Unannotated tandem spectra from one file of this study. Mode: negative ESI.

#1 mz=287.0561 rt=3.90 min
269.0450 4
287.0559 100

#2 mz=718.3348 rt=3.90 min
718.3349 100

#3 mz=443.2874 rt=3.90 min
443.2874 100

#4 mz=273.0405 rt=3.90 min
273.0405 100

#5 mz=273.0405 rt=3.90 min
205.0503 18
273.0402 100

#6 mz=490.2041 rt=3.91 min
490.2043 100

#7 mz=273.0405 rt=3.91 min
273.0407 100

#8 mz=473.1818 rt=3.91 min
473.1816 100

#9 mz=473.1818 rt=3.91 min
139.0403 16
202.0788 12
385.1606 10
473.1818 100

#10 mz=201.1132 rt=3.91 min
201.1132 100

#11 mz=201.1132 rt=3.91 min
139.1129 78
201.1132 100

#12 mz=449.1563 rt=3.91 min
190.0146 7
191.0222 10
202.0788 14
205.0379 13
206.0457 12
218.0456 19
232.0611 17
237.0278 11
251.0434 16
275.1042 9
371.1618 8
375.1566 9
405.1664 21
449.1567 100

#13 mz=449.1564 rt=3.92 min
449.1565 100

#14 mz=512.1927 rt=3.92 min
512.1926 100

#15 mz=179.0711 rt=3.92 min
179.0711 100

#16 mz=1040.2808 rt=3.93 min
202.0788 6
283.1301 4
693.1469 6
977.2842 18
1040.2797 100

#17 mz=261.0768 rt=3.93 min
261.0768 100

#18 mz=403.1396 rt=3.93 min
403.1396 100

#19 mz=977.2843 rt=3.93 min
973.2842 54
974.2874 27
975.2831 41
977.2842 100

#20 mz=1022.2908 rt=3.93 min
283.1301 30
692.1483 39
976.2863 100
977.2849 29

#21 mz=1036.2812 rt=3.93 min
115.1443 5
202.0788 5
283.1305 3
689.1485 7
973.2860 18
1036.2816 100

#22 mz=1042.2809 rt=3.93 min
162.8933 1
202.0788 4
283.1298 3
411.0097 2
695.1469 7
979.2842 19
980.2816 2
1042.2804 100

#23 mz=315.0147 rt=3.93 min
315.0147 100

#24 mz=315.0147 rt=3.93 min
287.0197 33
315.0143 100

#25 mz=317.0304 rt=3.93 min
313.0356 1
317.0304 100

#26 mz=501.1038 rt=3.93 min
501.1038 100

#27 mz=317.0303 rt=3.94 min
299.0199 19
317.0306 100

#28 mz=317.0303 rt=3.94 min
299.0198 16
317.0303 100

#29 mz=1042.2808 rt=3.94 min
202.0788 6
283.1303 4
695.1464 7
979.2851 18
1042.2814 100

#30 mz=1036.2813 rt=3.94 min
156.8948 82
202.0788 100
689.1482 96

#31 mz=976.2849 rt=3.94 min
973.2861 67
974.2874 26
976.2845 100

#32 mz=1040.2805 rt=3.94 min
160.8927 54
202.0788 63
283.1300 55
693.1476 100

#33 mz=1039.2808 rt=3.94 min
159.8937 58
202.0788 68
283.1298 65
692.1476 100

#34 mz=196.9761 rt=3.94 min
196.9761 100

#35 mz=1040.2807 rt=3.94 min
160.8928 50
202.0788 98
283.1298 49
693.1474 100

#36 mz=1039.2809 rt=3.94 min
159.8939 54
202.0788 100
283.1301 57
692.1479 89

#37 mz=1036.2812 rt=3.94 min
115.1441 5
202.0788 5
689.1480 8
973.2855 18
1036.2808 100

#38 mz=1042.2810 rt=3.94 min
162.8935 1
202.0788 4
283.1304 3
411.0096 2
695.1480 6
979.2856 16
980.2812 2
1042.2815 100

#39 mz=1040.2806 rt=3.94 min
202.0788 4
283.1298 3
693.1464 6
977.2843 18
978.2831 3
1040.2798 100

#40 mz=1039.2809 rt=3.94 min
202.0788 4
283.1298 3
692.1478 7
976.2858 17
977.2856 5
1039.2808 100

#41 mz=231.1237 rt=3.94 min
227.1285 10
231.1237 100

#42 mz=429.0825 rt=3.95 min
429.0825 100

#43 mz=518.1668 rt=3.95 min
518.1670 100

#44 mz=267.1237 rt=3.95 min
267.1237 100

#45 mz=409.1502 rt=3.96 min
409.1502 100

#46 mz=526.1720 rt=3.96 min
526.1720 100

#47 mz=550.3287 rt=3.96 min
550.3287 100

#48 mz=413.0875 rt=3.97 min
413.0876 100

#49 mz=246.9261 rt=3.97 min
126.9050 36
202.0788 4
246.9261 100

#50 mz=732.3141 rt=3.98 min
732.3141 100

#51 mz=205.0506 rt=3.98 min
163.0401 10
205.0508 100
